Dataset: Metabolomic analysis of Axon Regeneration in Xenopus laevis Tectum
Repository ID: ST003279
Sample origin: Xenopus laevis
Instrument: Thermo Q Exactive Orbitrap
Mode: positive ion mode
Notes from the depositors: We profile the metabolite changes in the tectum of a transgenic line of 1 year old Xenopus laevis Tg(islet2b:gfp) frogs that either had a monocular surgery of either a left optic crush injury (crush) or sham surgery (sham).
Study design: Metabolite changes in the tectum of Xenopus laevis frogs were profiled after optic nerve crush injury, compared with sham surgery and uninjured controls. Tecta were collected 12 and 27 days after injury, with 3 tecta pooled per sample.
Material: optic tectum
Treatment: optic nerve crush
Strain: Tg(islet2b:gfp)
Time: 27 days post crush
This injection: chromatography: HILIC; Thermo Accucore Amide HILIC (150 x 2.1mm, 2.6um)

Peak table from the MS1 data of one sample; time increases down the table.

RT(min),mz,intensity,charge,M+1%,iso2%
0.08,88.1123,1.4e6,1,5,-
0.08,83.0607,1.2e6,1,5,-
0.08,146.1170,9.8e5,1,8,-
0.08,105.1103,9.3e5,-,-,-
0.08,360.3608,8.2e5,1,26,-
0.08,79.9901,8.0e5,-,-,-
0.08,282.3143,7.7e5,1,21,2
0.08,233.2003,5.1e5,1,18,-
0.08,263.0877,5.1e5,1,22,-
0.08,87.1000,4.8e5,-,-,-
0.08,654.3949,4.2e5,1,38,26
0.08,118.0861,3.8e5,-,-,-
0.08,346.3089,3.5e5,1,24,-
0.08,261.1297,3.0e5,-,-,-
0.08,203.1747,2.9e5,-,-,-
0.08,698.4210,2.8e5,-,-,-
0.08,318.2778,2.6e5,-,-,-
0.08,328.2315,2.5e5,1,17,-
0.08,277.1128,2.5e5,-,-,-
0.08,326.3767,2.2e5,1,29,-
0.08,296.2934,2.2e5,-,-,-
0.08,81.0451,2.2e5,-,-,-
0.08,533.3855,2.0e5,-,-,-
0.08,611.3723,1.9e5,-,-,-
0.08,342.3352,1.9e5,1,18,-
0.08,103.0948,1.8e5,-,-,-
0.08,393.2076,1.8e5,1,16,-
0.08,742.4469,1.7e5,-,-,-
0.08,301.3281,1.7e5,-,-,-
0.08,312.2882,1.7e5,-,-,-
0.08,116.1068,1.7e5,-,-,-
0.08,354.1470,1.7e5,-,-,-
0.08,132.1015,1.6e5,-,-,-
0.08,95.0605,1.6e5,-,-,-
0.08,365.1556,1.4e5,-,-,-
0.08,331.2075,1.4e5,-,-,-
0.08,493.3113,1.3e5,1,29,-
0.08,119.1177,1.3e5,-,-,-
0.08,597.3374,1.3e5,1,32,-
0.08,155.1439,1.2e5,-,-,-
0.08,345.2296,1.2e5,-,-,-
0.08,372.2574,1.2e5,-,-,-
0.08,553.3113,1.2e5,1,36,-
0.08,242.2832,1.2e5,-,-,-
0.17,654.3950,1.7e6,1,32,34
0.17,432.2784,1.7e6,1,18,-
0.17,349.1817,1.7e6,-,-,-
0.17,104.1090,1.7e6,-,-,-
0.17,132.0028,1.6e6,-,-,-
0.17,155.1439,1.6e6,-,-,-
0.17,597.3373,1.5e6,1,32,-
0.17,321.1295,1.5e6,-,-,-
0.17,409.1816,1.5e6,-,-,-
0.17,130.1587,1.5e6,-,-,-
0.17,314.3039,1.5e6,-,-,-
0.17,522.3170,1.5e6,1,27,-
0.17,631.2982,1.4e6,-,-,-
0.17,664.4600,1.4e6,1,35,-
0.17,553.3112,1.4e6,-,-,-
0.17,119.1177,1.4e6,-,-,-
0.17,121.9742,1.4e6,-,-,-
0.17,587.2723,1.3e6,1,29,36
0.17,331.2075,1.3e6,-,-,-
0.17,100.1122,1.3e6,-,-,-
0.17,208.1171,1.3e6,-,-,-
0.17,277.1037,1.3e6,-,-,-
0.17,698.4210,1.2e6,1,36,28
0.17,308.2417,1.2e6,1,16,-
0.17,393.2075,1.2e6,-,-,-
0.17,641.3635,1.2e6,1,32,-
0.17,196.2052,1.2e6,-,-,-
0.17,242.2832,1.2e6,-,-,-
0.17,493.3113,1.2e6,1,37,-
0.17,476.3044,1.1e6,1,23,-
0.17,158.1533,1.1e6,-,-,-
0.17,330.3139,1.1e6,-,-,-
0.17,172.1689,1.1e6,-,-,-
0.17,104.1086,1.1e6,-,-,-
0.17,453.2074,1.1e6,-,-,-
0.17,280.2987,1.1e6,-,-,-
0.17,444.3298,1.1e6,1,26,-
0.17,89.1157,1.1e6,-,-,-
0.17,141.1381,1.1e6,-,-,-
0.17,215.1245,1.0e6,-,-,-
0.17,328.2314,1.0e6,-,-,-
0.17,146.9798,1.0e6,-,-,-
0.17,186.1845,1.0e6,-,-,-
0.17,348.3244,9.9e5,-,-,-
0.17,160.1326,9.5e5,-,-,-
0.17,302.2829,9.3e5,-,-,-
0.17,251.1843,9.3e5,-,-,-
0.17,114.1276,9.1e5,-,-,-
0.17,254.2831,9.1e5,-,-,-
0.17,368.4234,9.0e5,-,-,-
0.17,719.3502,9.0e5,-,-,-
0.17,366.2906,8.9e5,-,-,-
0.17,368.3507,8.8e5,-,-,-
0.17,478.2908,8.8e5,-,-,-
0.17,509.2854,8.7e5,-,-,-
0.17,527.2727,8.7e5,-,-,-
0.17,543.2462,8.6e5,1,31,-
0.17,340.3196,8.3e5,-,-,-
0.17,195.1220,8.3e5,-,-,-
0.17,708.4862,8.3e5,-,-,-
0.17,182.1896,8.2e5,-,-,-
0.17,228.2313,7.9e5,-,-,-
0.17,200.2001,7.8e5,-,-,-
0.17,233.0776,7.8e5,-,-,-
0.17,537.3375,7.7e5,-,-,-
0.17,129.1383,7.7e5,-,-,-
0.17,338.2592,7.6e5,-,-,-
0.17,111.0916,7.5e5,-,-,-
0.17,449.2854,7.4e5,-,-,-
0.17,214.2156,7.3e5,-,-,-
0.17,371.0906,7.2e5,-,-,-
0.17,104.1049,7.2e5,-,-,-
0.17,127.1227,7.2e5,-,-,-
0.17,81.9882,7.2e5,-,-,-
0.17,374.3401,7.2e5,-,-,-
0.17,483.2461,7.1e5,-,-,-
0.17,91.0543,7.1e5,-,-,-
0.17,122.0962,7.1e5,-,-,-
0.17,242.2467,7.0e5,-,-,-
0.17,212.1484,6.9e5,-,-,-
0.17,116.1432,6.9e5,-,-,-
0.17,144.1378,6.8e5,-,-,-
0.17,742.4472,6.7e5,1,35,-
0.17,285.3269,6.7e5,-,-,-
0.17,437.2339,6.5e5,-,-,-
0.17,272.2936,6.3e5,-,-,-
0.17,520.3305,6.2e5,-,-,-
0.17,240.1795,6.2e5,-,-,-
0.17,270.3142,6.1e5,-,-,-
0.17,313.3198,6.1e5,-,-,-
0.17,188.1637,6.1e5,-,-,-
0.17,312.3610,6.0e5,-,-,-
0.17,94.0653,6.0e5,-,-,-
0.17,571.2984,6.0e5,-,-,-
0.17,581.3635,5.8e5,-,-,-
0.17,174.1482,5.8e5,-,-,-
0.17,372.2575,5.6e5,-,-,-
0.17,108.0807,5.5e5,-,-,-
0.17,258.2780,5.5e5,-,-,-
0.17,336.2729,5.5e5,-,-,-
0.17,240.9660,5.5e5,-,-,-
0.17,126.1274,5.5e5,-,-,-
0.17,255.1556,5.4e5,-,-,-
0.17,101.1075,5.4e5,-,-,-
0.17,239.1478,5.3e5,-,-,-
0.17,165.1380,5.3e5,-,-,-
0.17,294.2780,5.2e5,-,-,-
0.17,499.2202,5.1e5,-,-,-
0.17,158.9635,4.9e5,-,-,-
0.17,150.1272,4.8e5,-,-,-
0.17,786.4735,4.7e5,1,41,-
0.17,328.3193,4.6e5,-,-,-
0.17,155.1537,4.6e5,-,-,-
0.17,71.0819,4.6e5,-,-,-
0.17,370.3663,4.5e5,-,-,-
0.17,97.0762,4.4e5,-,-,-
0.17,676.3276,4.3e5,-,-,-
0.17,387.0854,4.3e5,-,-,-
0.17,74.0717,4.2e5,-,-,-
0.17,296.2419,4.2e5,-,-,-
0.17,481.2599,4.1e5,-,-,-
0.17,625.3895,4.1e5,-,-,-
0.17,85.0763,4.0e5,-,-,-
0.17,106.0651,4.0e5,-,-,-
0.17,71.0734,3.9e5,-,-,-
0.17,659.3506,3.9e5,-,-,-
0.17,97.0398,3.9e5,-,-,-
0.17,86.0948,3.7e5,-,-,-
0.17,405.2593,3.6e5,-,-,-
0.17,677.3211,3.6e5,-,-,-
0.17,752.5122,3.5e5,-,-,-
0.17,99.0918,3.4e5,-,-,-
0.17,106.1112,3.4e5,-,-,-
0.17,140.0677,3.4e5,-,-,-
0.17,564.3564,3.3e5,-,-,-
0.17,222.1691,3.2e5,-,-,-
0.17,173.0778,3.2e5,-,-,-
0.17,268.2106,3.2e5,-,-,-
0.17,276.2675,3.0e5,-,-,-
0.17,82.0529,3.0e5,-,-,-
0.17,389.2493,2.9e5,-,-,-
0.17,439.2202,2.8e5,-,-,-
0.17,525.2862,2.7e5,-,-,-
0.17,425.2854,2.6e5,-,-,-
0.17,529.2693,2.6e5,-,-,-
0.17,326.2522,2.5e5,-,-,-
0.17,250.2003,2.4e5,-,-,-
0.17,368.2875,2.4e5,-,-,-
0.17,340.3562,2.4e5,-,-,-
0.17,90.0916,2.4e5,-,-,-
0.17,428.3352,2.3e5,-,-,-
0.17,303.1403,2.2e5,-,-,-
0.17,407.0486,2.0e5,-,-,-
0.17,473.3647,1.9e5,-,-,-
0.17,196.1436,1.9e5,-,-,-
0.17,74.0956,1.8e5,-,-,-
0.17,354.2833,1.8e5,-,-,-
0.17,106.0863,1.8e5,-,-,-
0.19,465.2593,4.3e5,-,-,-
0.19,405.0515,3.5e5,-,-,-
0.19,400.3040,3.4e5,-,-,-
0.19,156.0415,2.8e5,-,-,-
0.19,796.5381,2.6e5,-,-,-
0.19,205.1902,2.0e5,-,-,-
0.19,594.3739,1.8e5,-,-,-
0.24,346.3090,1.7e6,-,-,-
0.24,203.1747,1.6e6,-,-,-
0.24,388.2524,1.6e6,-,-,-
0.24,654.3951,1.5e6,-,-,-
0.24,217.1038,1.5e6,-,-,-
0.24,69.0452,1.4e6,-,-,-
0.24,313.1972,1.4e6,-,-,-
0.24,125.1071,1.4e6,-,-,-
0.24,261.1298,1.3e6,-,-,-
0.24,698.4213,1.3e6,1,42,-
0.24,337.1448,1.2e6,-,-,-
0.24,349.1819,1.2e6,-,-,-
0.24,326.3767,1.2e6,-,-,-
0.24,228.2677,1.2e6,-,-,-
0.24,296.2935,1.2e6,-,-,-
0.24,664.4604,1.2e6,-,-,-
0.24,312.2883,1.2e6,-,-,-
0.24,121.0161,1.2e6,-,-,-
0.24,153.1381,1.1e6,-,-,-
0.24,432.2786,1.1e6,1,35,-
0.24,277.1130,1.1e6,-,-,-
0.24,675.3242,1.1e6,-,-,-
0.24,320.2879,9.1e5,-,-,-
0.24,308.2418,8.9e5,-,-,-
0.24,118.0861,8.8e5,-,-,-
0.24,444.3301,8.7e5,-,-,-
0.24,685.3897,8.6e5,-,-,-
0.24,476.3045,8.5e5,-,-,-
0.24,116.1069,8.4e5,-,-,-
0.24,493.3117,8.3e5,-,-,-
0.24,478.2913,8.3e5,1,35,42
0.24,331.2076,8.0e5,-,-,-
0.24,393.2079,7.8e5,-,-,-
0.24,328.2317,7.7e5,-,-,-
0.24,368.4235,7.6e5,-,-,-
0.24,139.1225,7.6e5,-,-,-
0.24,115.1228,7.5e5,-,-,-
0.24,497.2338,7.2e5,-,-,-
0.24,196.2053,7.2e5,-,-,-
0.24,708.4861,6.9e5,1,53,-
0.24,240.1796,6.9e5,-,-,-
0.24,132.0028,6.6e5,-,-,-
0.24,516.3873,6.4e5,-,-,-
0.24,472.3614,6.1e5,-,-,-
0.24,208.1172,5.7e5,-,-,-
0.24,215.1246,5.7e5,-,-,-
0.24,506.3223,5.5e5,-,-,-
0.24,742.4465,5.4e5,-,-,-
0.24,524.3137,5.2e5,-,-,-
0.24,520.3307,5.1e5,1,38,-
0.24,348.3245,4.8e5,-,-,-
0.24,434.2648,4.7e5,-,-,-
0.24,550.3484,4.6e5,-,-,-
0.24,560.4132,4.4e5,-,-,-
0.24,182.1898,4.3e5,-,-,-
0.24,564.3567,4.0e5,-,-,-
0.24,416.2834,3.2e5,-,-,-
0.24,657.3950,3.1e5,-,-,-
0.24,87.7019,3.0e5,-,-,-
0.24,789.3326,3.0e5,-,-,-
0.24,87.7009,2.9e5,-,-,-
0.24,87.7029,2.6e5,-,-,-
0.24,635.5020,2.5e5,-,-,-
0.24,87.6993,2.4e5,-,-,-
0.24,528.2758,2.3e5,-,-,-
0.24,424.3613,2.3e5,-,-,-
0.24,669.4151,2.2e5,-,-,-
0.24,87.7002,2.1e5,-,-,-
0.24,87.7046,2.1e5,-,-,-
0.24,789.3621,1.9e5,-,-,-
0.24,386.2368,1.9e5,-,-,-
0.24,753.5156,1.7e5,-,-,-
0.24,114.0661,1.5e5,-,-,-
0.24,789.3135,1.4e5,-,-,-
0.24,468.3877,1.3e5,-,-,-
0.24,87.6988,1.2e5,-,-,-
0.24,72.7100,1.2e5,-,-,-
0.31,352.1810,7.6e5,-,-,-
0.36,79.9901,1.1e6,-,-,-
0.36,121.0160,2.4e5,-,-,-
0.38,87.7043,1.7e5,-,-,-
0.38,81.9882,1.2e5,-,-,-
0.41,87.1001,5.7e5,-,-,-
0.41,95.0606,3.7e5,-,-,-
0.43,305.1558,1.7e6,1,16,-
0.43,263.0879,1.7e6,1,12,-
0.43,240.1796,1.6e6,-,-,-
0.43,476.3047,1.5e6,1,20,-
0.43,328.2316,1.4e6,1,21,-
0.43,337.1450,1.4e6,1,19,-
0.43,139.1225,1.3e6,1,4,-
0.43,346.3090,1.2e6,1,20,-
0.43,308.2419,1.2e6,1,14,-
0.43,698.4213,1.2e6,1,40,29
0.43,444.3302,1.1e6,1,29,-
0.43,261.1299,1.1e6,-,-,-
0.43,217.1039,1.1e6,-,-,-
0.43,105.1104,1.1e6,-,-,-
0.43,196.2053,1.1e6,-,-,-
0.43,478.2911,1.1e6,1,28,45
0.43,349.1818,1.1e6,1,15,-
0.43,228.2678,1.0e6,1,13,-
0.43,472.3615,1.0e6,-,-,-
0.43,664.4601,9.8e5,1,55,-
0.43,520.3308,9.8e5,1,26,-
0.43,326.3768,8.9e5,1,13,-
0.43,182.1898,8.8e5,-,-,-
0.43,372.2577,8.4e5,-,-,-
0.43,708.4869,8.1e5,1,50,-
0.43,742.4473,7.9e5,1,37,30
0.43,393.2078,7.9e5,1,14,-
0.43,296.2420,7.8e5,-,-,-
0.43,506.3225,7.6e5,1,31,33
0.43,118.0861,7.6e5,-,-,-
0.43,277.1130,7.5e5,1,13,-
0.43,144.9817,7.5e5,-,-,-
0.43,130.1587,7.1e5,-,-,-
0.43,208.1172,6.9e5,-,-,-
0.43,195.1221,6.7e5,-,-,-
0.43,336.2730,6.6e5,-,-,-
0.43,483.2467,6.6e5,1,32,33
0.43,313.1972,6.5e5,-,-,-
0.43,462.2962,6.5e5,-,-,-
0.43,251.1844,6.4e5,-,-,-
0.43,493.3116,6.3e5,1,38,-
0.43,270.2781,6.1e5,-,-,-
0.43,516.3875,5.9e5,1,40,-
0.43,312.2883,5.9e5,-,-,-
0.43,527.2727,5.7e5,-,-,-
0.43,428.3353,5.7e5,-,-,-
0.43,313.3201,5.6e5,-,-,-
0.43,318.2778,5.6e5,1,36,-
0.43,215.1247,5.5e5,-,-,-
0.43,437.2339,5.5e5,-,-,-
0.43,786.4733,5.4e5,1,30,27
0.43,366.2908,5.4e5,1,23,-
0.43,212.1485,5.4e5,-,-,-
0.43,409.1817,5.3e5,-,-,-
0.43,153.1381,5.3e5,-,-,-
0.43,239.1480,5.3e5,-,-,-
0.43,296.2936,5.2e5,-,-,-
0.43,331.2077,5.0e5,-,-,-
0.43,314.3040,5.0e5,1,8,-
0.43,365.1558,4.9e5,-,-,-
0.43,111.0917,4.9e5,-,-,-
0.43,102.1278,4.9e5,-,-,-
0.43,268.2108,4.8e5,-,-,-
0.43,132.1016,4.8e5,-,-,-
0.43,453.2078,4.7e5,-,-,-
0.43,564.3566,4.7e5,-,-,-
0.43,434.2650,4.6e5,-,-,-
0.43,141.1381,4.6e5,-,-,-
0.43,400.3042,4.6e5,-,-,-
0.43,675.3247,4.6e5,-,-,-
0.43,242.2833,4.6e5,-,-,-
0.43,338.2596,4.5e5,-,-,-
0.43,537.3375,4.4e5,-,-,-
0.43,342.3354,4.4e5,-,-,-
0.43,116.1069,4.4e5,-,-,-
0.43,258.2781,4.4e5,-,-,-
0.43,222.1692,4.3e5,-,-,-
0.43,509.2856,4.3e5,-,-,-
0.43,203.1747,4.2e5,-,-,-
0.43,321.1297,4.1e5,-,-,-
0.43,371.0908,4.1e5,-,-,-
0.43,250.2003,4.0e5,-,-,-
0.43,416.2836,4.0e5,-,-,-
0.43,348.3246,4.0e5,-,-,-
0.43,550.3485,4.0e5,-,-,-
0.43,752.5124,3.9e5,1,57,-
0.43,553.3116,3.9e5,1,47,-
0.43,146.9799,3.9e5,-,-,-
0.43,71.0820,3.7e5,-,-,-
0.43,302.2830,3.7e5,-,-,-
0.43,69.0452,3.6e5,-,-,-
0.43,114.1276,3.6e5,-,-,-
0.43,374.3400,3.5e5,-,-,-
0.43,368.4237,3.3e5,1,37,-
0.43,560.4138,3.3e5,-,-,-
0.43,449.2855,3.3e5,-,-,-
0.43,100.1122,3.3e5,-,-,-
0.43,206.1016,3.2e5,-,-,-
0.43,543.2464,3.2e5,-,-,-
0.43,270.3143,3.2e5,-,-,-
0.43,545.2440,3.1e5,-,-,-
0.43,641.3633,3.1e5,1,60,-
0.43,587.2727,2.9e5,-,-,-
0.43,460.3096,2.9e5,-,-,-
0.43,119.1178,2.9e5,-,-,-
0.43,233.0777,2.8e5,-,-,-
0.43,312.3611,2.8e5,-,-,-
